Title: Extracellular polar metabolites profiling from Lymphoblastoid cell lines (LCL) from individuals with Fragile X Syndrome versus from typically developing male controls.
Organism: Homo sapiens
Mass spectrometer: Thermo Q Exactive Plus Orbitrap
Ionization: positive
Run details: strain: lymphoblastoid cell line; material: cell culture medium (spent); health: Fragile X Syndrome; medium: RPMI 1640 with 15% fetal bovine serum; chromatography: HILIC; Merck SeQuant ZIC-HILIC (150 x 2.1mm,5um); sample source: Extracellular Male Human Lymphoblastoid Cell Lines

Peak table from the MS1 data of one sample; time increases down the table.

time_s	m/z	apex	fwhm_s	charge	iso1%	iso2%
297	217.027	6.0e4	13	-	-	-
297	161.096	5.9e4	39	-	-	-
297	170.117	4.9e4	27	-	-	-
297	206.139	4.6e4	14	-	-	-
297	184.108	3.4e4	21	-	-	-
298	131.049	3.9e5	13	-	-	-
298	316.136	1.3e5	10	-	-	-
298	409.066	1.3e5	9	-	-	-
298	387.084	1.3e5	9	-	-	-
298	207.113	1.2e5	13	-	-	-
298	175.119	1.1e5	13	-	-	-
298	188.068	1.0e5	10	-	-	-
298	320.096	9.3e4	9	-	-	-
298	167.084	9.1e4	9	-	-	-
298	155.118	8.3e4	53	-	-	-
298	263.032	8.2e4	10	-	-	-
298	105.070	7.1e4	13	-	-	-
298	127.050	6.7e4	30	-	-	-
298	198.124	6.0e4	37	-	-	-
298	82.014	6.0e4	61	-	-	-
298	201.196	5.7e4	14	-	-	-
298	163.075	5.5e4	23	-	-	-
298	226.107	4.2e4	13	-	-	-
298	113.082	3.8e4	20	-	-	-
299	250.051	3.6e5	10	-	-	-
299	276.144	2.5e5	19	-	-	-
299	244.097	1.7e5	13	-	-	-
299	144.065	1.3e5	34	-	-	-
299	196.073	1.1e5	17	-	-	-
299	269.074	9.4e4	10	-	-	-
299	145.133	8.7e4	19	-	-	-
299	132.065	7.5e4	11	-	-	-
299	417.376	7.3e4	37	-	-	-
299	261.121	6.3e4	16	-	-	-
299	156.065	6.0e4	24	-	-	-
299	181.108	5.9e4	39	-	-	-
299	218.103	5.8e4	14	-	-	-
299	426.169	5.6e4	11	-	-	-
299	183.149	5.4e4	40	-	-	-
299	121.065	5.1e4	9	-	-	-
299	169.072	5.1e4	27	-	-	-
299	162.091	4.5e4	23	-	-	-
301	113.071	1.8e5	44	-	-	-
301	137.082	1.6e5	192	-	-	-
301	188.092	8.1e4	56	-	-	-
301	164.093	7.1e4	51	-	-	-
301	270.108	6.9e4	11	-	-	-
301	84.056	6.8e4	47	-	-	-
301	180.100	6.5e4	21	-	-	-
301	173.165	5.7e4	46	-	-	-
301	136.112	5.3e4	44	-	-	-
301	103.087	4.9e4	51	-	-	-
302	238.071	2.6e5	23	1	13	-
302	166.098	1.0e5	36	-	-	-
302	359.326	8.5e4	19	-	-	-
302	168.113	6.9e4	51	-	-	-
302	166.064	4.0e4	13	-	-	-
302	168.138	3.4e4	7	-	-	-
302	204.223	3.2e4	16	-	-	-
304	189.073	7.3e4	10	-	-	-
304	250.042	6.9e4	9	-	-	-
304	136.062	5.5e4	37	-	-	-
304	237.196	4.8e4	27	-	-	-
304	159.115	4.7e4	7	-	-	-
304	186.112	4.0e4	21	-	-	-
305	214.071	1.1e5	19	-	-	-
305	198.017	7.7e4	31	-	-	-
305	94.045	6.7e4	20	-	-	-
305	134.071	6.1e4	46	-	-	-
305	486.292	4.7e4	31	-	-	-
305	167.118	4.7e4	17	-	-	-
307	341.156	2.0e5	20	-	-	-
307	139.098	2.0e5	20	-	-	-
307	242.113	1.0e5	24	-	-	-
307	112.046	7.2e4	14	-	-	-
307	284.124	4.4e4	19	-	-	-
307	759.220	3.6e4	17	-	-	-
308	302.123	7.5e4	14	-	-	-
308	295.158	6.1e4	27	-	-	-
308	339.264	5.0e4	23	-	-	-
309	128.954	3.6e5	19	-	-	-
309	117.139	1.4e5	14	-	-	-
309	124.042	9.6e4	10	-	-	-
309	203.103	6.9e4	24	-	-	-
311	133.043	1.5e5	13	-	-	-
311	266.053	1.4e5	21	-	-	-
311	129.139	1.4e5	34	-	-	-
311	153.077	6.9e4	40	-	-	-
311	123.067	5.3e4	36	-	-	-
311	186.076	5.2e4	20	-	-	-
311	101.116	3.8e4	17	-	-	-
311	89.073	3.6e4	17	-	-	-
311	150.066	3.6e4	11	-	-	-
312	120.102	1.3e5	14	-	-	-
312	167.081	1.1e5	37	-	-	-
312	175.098	8.7e4	47	-	-	-
312	160.984	5.9e4	44	-	-	-
312	183.069	5.7e4	11	-	-	-
312	560.470	5.4e4	19	-	-	-
312	121.040	4.2e4	13	-	-	-
312	95.024	4.1e4	13	-	-	-
312	162.102	3.9e4	14	-	-	-
312	181.097	3.9e4	13	-	-	-
312	154.134	3.6e4	16	-	-	-
312	169.108	3.6e4	10	-	-	-
312	181.133	3.4e4	11	-	-	-
312	121.076	3.3e4	24	-	-	-
314	133.079	4.6e4	44	-	-	-
314	157.994	4.2e4	31	-	-	-
315	208.064	1.8e5	21	-	-	-
315	127.123	1.8e5	19	-	-	-
315	113.048	1.7e5	16	-	-	-
315	112.054	9.0e4	17	-	-	-
315	116.082	4.7e4	14	-	-	-
315	200.201	4.1e4	23	-	-	-
315	168.025	4.0e4	17	-	-	-
315	216.124	3.9e4	16	-	-	-
317	107.967	2.2e5	23	-	-	-
317	195.061	6.5e4	17	-	-	-
317	234.114	5.6e4	10	-	-	-
317	229.012	4.7e4	9	-	-	-
317	272.999	4.5e4	9	-	-	-
317	185.184	4.5e4	17	-	-	-
317	163.086	4.2e4	19	-	-	-
317	189.113	3.9e4	16	-	-	-
318	141.102	9.0e4	47	-	-	-
318	168.149	7.2e4	47	-	-	-
318	206.048	6.1e4	16	-	-	-
318	159.028	4.8e4	23	-	-	-
318	112.040	4.8e4	13	-	-	-
318	106.053	4.5e4	11	-	-	-
318	191.093	4.4e4	19	-	-	-
318	108.056	4.2e4	20	-	-	-
318	99.075	3.9e4	14	-	-	-
319	262.165	1.7e5	26	-	-	-
319	201.976	1.0e5	21	-	-	-
319	485.198	8.2e4	10	-	-	-
319	124.041	6.9e4	26	-	-	-
319	203.971	5.5e4	16	-	-	-
319	195.113	4.4e4	23	-	-	-
319	358.233	4.1e4	29	-	-	-
319	399.250	3.9e4	13	-	-	-
321	172.097	1.5e5	34	-	-	-
321	165.062	1.3e5	14	-	-	-
321	213.123	6.6e4	33	-	-	-
321	171.138	6.1e4	44	-	-	-
321	358.222	5.2e4	10	-	-	-
321	287.081	3.7e4	9	-	-	-
322	403.425	1.0e5	26	-	-	-
322	157.061	9.7e4	13	-	-	-
322	118.123	8.5e4	57	-	-	-
322	182.084	7.8e4	14	-	-	-
322	326.192	5.9e4	11	-	-	-
322	201.196	5.7e4	20	-	-	-
322	99.100	4.8e4	31	-	-	-
322	127.098	4.8e4	23	-	-	-
324	94.066	2.4e5	36	-	-	-
324	192.065	2.4e5	13	-	-	-
324	221.092	1.5e5	14	-	-	-
324	136.076	1.4e5	29	-	-	-
324	292.043	1.3e5	14	-	-	-
324	203.081	1.2e5	21	-	-	-
324	236.124	1.2e5	16	-	-	-
324	176.066	1.2e5	14	-	-	-
324	143.081	8.0e4	54	-	-	-
324	228.232	7.4e4	53	-	-	-
324	222.087	7.3e4	13	-	-	-
324	155.081	7.1e4	41	-	-	-
324	76.357	6.3e4	9	-	-	-
324	210.112	6.1e4	19	-	-	-
324	74.099	4.8e4	14	-	-	-
324	185.048	4.7e4	9	-	-	-
324	206.103	4.5e4	19	-	-	-
325	269.124	2.9e5	11	-	-	-
325	258.108	2.3e5	13	-	-	-
325	341.098	2.2e5	14	-	-	-
325	709.196	1.1e5	21	-	-	-
325	280.090	1.0e5	13	-	-	-
325	187.108	8.4e4	21	-	-	-
325	343.093	8.1e4	14	-	-	-
325	382.111	7.8e4	10	-	-	-
325	294.039	6.2e4	9	-	-	-
325	251.017	5.6e4	7	-	-	-
325	176.070	4.8e4	7	-	-	-
325	426.075	4.7e4	10	-	-	-
325	154.123	4.1e4	17	-	-	-
325	188.129	3.9e4	14	-	-	-
327	168.077	7.5e4	56	-	-	-
327	260.071	7.2e4	24	-	-	-
327	271.072	7.1e4	11	-	-	-
327	450.210	6.2e4	10	-	-	-
327	136.048	5.8e4	16	-	-	-
327	320.134	5.5e4	11	-	-	-
327	114.037	5.4e4	20	-	-	-
327	246.074	5.3e4	9	-	-	-
327	182.092	5.2e4	36	-	-	-
327	313.175	4.6e4	43	-	-	-
328	183.113	1.0e5	17	-	-	-
328	258.991	8.0e4	10	-	-	-
328	163.133	5.6e4	43	-	-	-
328	114.980	4.6e4	14	-	-	-
329	98.060	1.1e5	23	-	-	-
329	176.092	8.5e4	27	-	-	-
329	219.134	5.6e4	11	-	-	-
329	240.142	5.3e4	14	-	-	-
329	81.070	4.2e4	14	-	-	-
329	186.008	3.9e4	33	-	-	-
329	165.077	3.9e4	9	-	-	-
331	219.097	3.8e5	18	-	-	-
331	291.116	2.0e5	18	-	-	-
331	236.055	7.5e4	13	-	-	-
331	71.050	6.9e4	56	-	-	-
331	200.164	6.8e4	11	-	-	-
331	163.075	5.1e4	16	-	-	-
331	170.117	4.5e4	13	-	-	-
331	179.118	4.2e4	19	-	-	-
331	170.154	3.5e4	14	-	-	-
332	177.058	1.2e5	16	-	-	-
332	121.040	4.7e4	10	-	-	-
334	325.038	2.7e5	26	-	-	-
334	151.098	9.9e4	14	-	-	-
334	236.073	7.8e4	18	-	-	-
334	198.074	6.3e4	11	-	-	-
334	216.066	5.0e4	20	-	-	-
335	208.118	7.5e4	17	-	-	-
335	117.960	6.6e4	44	-	-	-
335	385.101	6.4e4	6	-	-	-
335	129.066	5.1e4	33	-	-	-
335	182.058	5.1e4	13	-	-	-
335	166.046	5.1e4	13	-	-	-
335	272.160	4.6e4	9	-	-	-
337	241.079	3.9e5	14	-	-	-
337	244.097	3.6e5	34	-	-	-
337	186.087	2.2e5	16	-	-	-
337	164.070	1.2e5	17	-	-	-
337	410.104	8.0e4	11	-	-	-
337	213.160	4.4e4	11	-	-	-
338	140.986	3.4e5	35	-	-	-
338	152.070	2.8e5	27	-	-	-
338	227.102	2.1e5	26	-	-	-
338	85.029	2.0e5	16	-	-	-
338	322.088	1.6e5	14	-	-	-
338	169.097	1.4e5	16	-	-	-
338	151.144	9.3e4	10	-	-	-
338	269.020	9.1e4	6	-	-	-
338	105.037	6.5e4	11	-	-	-
338	181.014	6.4e4	26	-	-	-
338	684.201	5.7e4	46	-	-	-
338	165.139	5.3e4	40	-	-	-
338	109.101	4.2e4	43	-	-	-
339	277.285	1.6e5	14	-	-	-
339	156.149	1.1e5	10	-	-	-
339	261.120	9.5e4	27	-	-	-
339	190.050	8.0e4	14	-	-	-
339	175.017	7.6e4	8	-	-	-
339	110.097	6.8e4	13	-	-	-
339	134.032	6.3e4	7	-	-	-
339	358.196	4.7e4	7	-	-	-
341	268.022	2.2e5	13	-	-	-
341	132.117	1.9e5	8	-	-	-
341	105.045	1.9e5	53	-	-	-
341	412.156	1.8e5	21	1	35	-
341	82.066	1.7e5	20	-	-	-
341	142.086	1.2e5	16	-	-	-
341	270.018	7.6e4	10	-	-	-
341	205.120	7.0e4	7	-	-	-
341	83.086	5.6e4	38	-	-	-
341	112.089	5.1e4	7	-	-	-
342	317.064	3.0e5	14	-	-	-
342	171.076	2.0e5	16	-	-	-
342	307.043	1.5e5	17	-	-	-
342	321.111	1.4e5	11	-	-	-
342	186.112	1.1e5	13	-	-	-
342	273.939	1.0e5	8	-	-	-
342	169.133	8.6e4	38	-	-	-
342	370.233	6.8e4	24	-	-	-
342	210.079	6.5e4	20	-	-	-
342	101.060	6.4e4	51	-	-	-
342	239.106	6.0e4	10	-	-	-
344	79.042	3.4e5	16	-	-	-
344	324.140	1.5e5	17	-	-	-
344	234.072	1.4e5	16	-	-	-
344	303.056	1.2e5	21	-	-	-
344	360.085	1.1e5	13	-	-	-
344	275.110	7.3e4	13	-	-	-
344	97.065	7.0e4	7	-	-	-
345	133.099	4.0e5	16	-	-	-
345	358.090	2.0e5	16	-	-	-
345	337.072	1.8e5	14	-	-	-
345	339.045	1.6e5	23	-	-	-
345	70.074	1.3e5	14	-	-	-
345	341.041	1.1e5	17	-	-	-
345	380.072	8.6e4	11	-	-	-
346	113.109	1.4e5	11	-	-	-
346	414.208	1.1e5	14	-	-	-
346	157.097	9.4e4	13	-	-	-
346	224.111	9.1e4	36	-	-	-
348	139.988	3.3e5	51	-	-	-
348	86.101	2.1e5	18	-	-	-
348	140.126	1.2e5	56	-	-	-
348	158.040	1.0e5	26	-	-	-
348	236.124	7.4e4	10	-	-	-
349	273.121	2.0e5	23	-	-	-
349	203.014	1.5e5	16	-	-	-
349	262.128	1.4e5	21	-	-	-
349	359.053	9.2e4	13	-	-	-
349	307.064	9.0e4	17	-	-	-
351	151.057	1.6e5	13	-	-	-
351	176.139	1.4e5	23	-	-	-
351	155.054	1.4e5	11	-	-	-
351	174.112	1.4e5	33	-	-	-
352	280.138	2.2e5	17	-	-	-
352	357.001	1.5e5	13	-	-	-
352	175.071	1.5e5	20	-	-	-
354	144.081	2.6e5	14	-	-	-
354	132.081	2.0e5	13	-	-	-
354	288.191	1.6e5	18	-	-	-
354	175.119	1.3e5	20	-	-	-
355	118.100	3.8e5	16	-	-	-
355	355.028	1.6e5	9	-	-	-
355	227.079	1.5e5	10	-	-	-
355	172.133	1.3e5	52	-	-	-
355	377.010	1.1e5	7	-	-	-
355	247.004	1.0e5	13	-	-	-
355	432.049	9.0e4	10	-	-	-
356	249.061	3.2e5	13	-	-	-
356	194.022	2.4e5	9	-	-	-
356	299.121	1.5e5	10	-	-	-
356	151.058	1.4e5	6	-	-	-
356	276.107	1.3e5	16	-	-	-
356	260.071	8.1e4	9	-	-	-
358	126.066	3.6e5	17	-	-	-
358	130.065	1.0e5	11	-	-	-
358	201.087	9.3e4	9	-	-	-
358	164.092	9.0e4	9	-	-	-
359	248.149	2.7e5	14	-	-	-
359	112.095	2.5e5	122	-	-	-
359	334.222	8.7e4	23	-	-	-
359	263.121	8.6e4	7	-	-	-
361	189.087	2.0e5	16	-	-	-
361	117.103	1.7e5	24	-	-	-
361	157.076	1.2e5	26	-	-	-
361	76.076	8.5e4	17	-	-	-
361	109.101	6.0e4	17	-	-	-
361	132.981	5.9e4	43	-	-	-
361	112.040	4.6e4	14	-	-	-
361	159.100	4.5e4	45	-	-	-
362	89.108	8.9e4	50	-	-	-
362	166.107	8.4e4	13	-	-	-
362	170.970	6.4e4	7	-	-	-
362	121.040	6.3e4	42	-	-	-
362	210.196	6.2e4	45	-	-	-
362	486.292	5.0e4	14	-	-	-
364	663.452	5.6e4	36	-	-	-
364	220.118	5.1e4	23	-	-	-
364	165.139	5.0e4	39	-	-	-
365	166.097	7.8e4	49	-	-	-
365	758.219	6.1e4	43	-	-	-
365	240.959	5.9e4	10	-	-	-
365	169.058	5.3e4	10	-	-	-
365	560.470	3.6e4	17	-	-	-
366	160.108	2.8e5	14	-	-	-
366	100.051	1.8e5	17	-	-	-
366	220.011	1.3e5	14	-	-	-
366	186.061	1.0e5	14	-	-	-
366	156.138	9.9e4	135	-	-	-
366	502.315	7.2e4	42	-	-	-
366	149.060	6.6e4	45	-	-	-
366	184.072	5.1e4	13	-	-	-
366	193.108	3.8e4	19	-	-	-
366	170.129	3.3e4	9	-	-	-
366	206.067	3.1e4	10	-	-	-
366	135.092	2.6e4	9	-	-	-
368	129.066	3.7e5	14	-	-	-
368	258.108	2.7e5	19	-	-	-
368	119.016	2.2e5	14	-	-	-
368	147.076	2.0e5	16	-	-	-
368	199.063	1.3e5	14	-	-	-
368	200.103	6.5e4	16	-	-	-
368	213.123	5.9e4	26	-	-	-
368	298.166	5.5e4	10	-	-	-
368	353.116	3.6e4	9	-	-	-
368	165.051	3.2e4	10	-	-	-
369	204.087	4.0e5	22	-	-	-
369	222.097	2.4e5	19	-	-	-
369	173.071	7.0e4	38	-	-	-
369	198.087	6.8e4	42	-	-	-
369	167.093	6.0e4	43	-	-	-
369	232.118	5.1e4	23	-	-	-
369	213.159	4.8e4	19	-	-	-
369	113.111	4.6e4	17	-	-	-
369	86.084	3.7e4	14	-	-	-
369	203.183	2.7e4	13	-	-	-
371	186.076	2.5e5	22	-	-	-
371	266.074	1.7e5	19	-	-	-
371	244.092	1.5e5	16	-	-	-
371	144.065	1.4e5	29	-	-	-
371	126.055	1.2e5	45	-	-	-
371	267.155	1.1e5	19	-	-	-
371	185.027	9.4e4	13	-	-	-
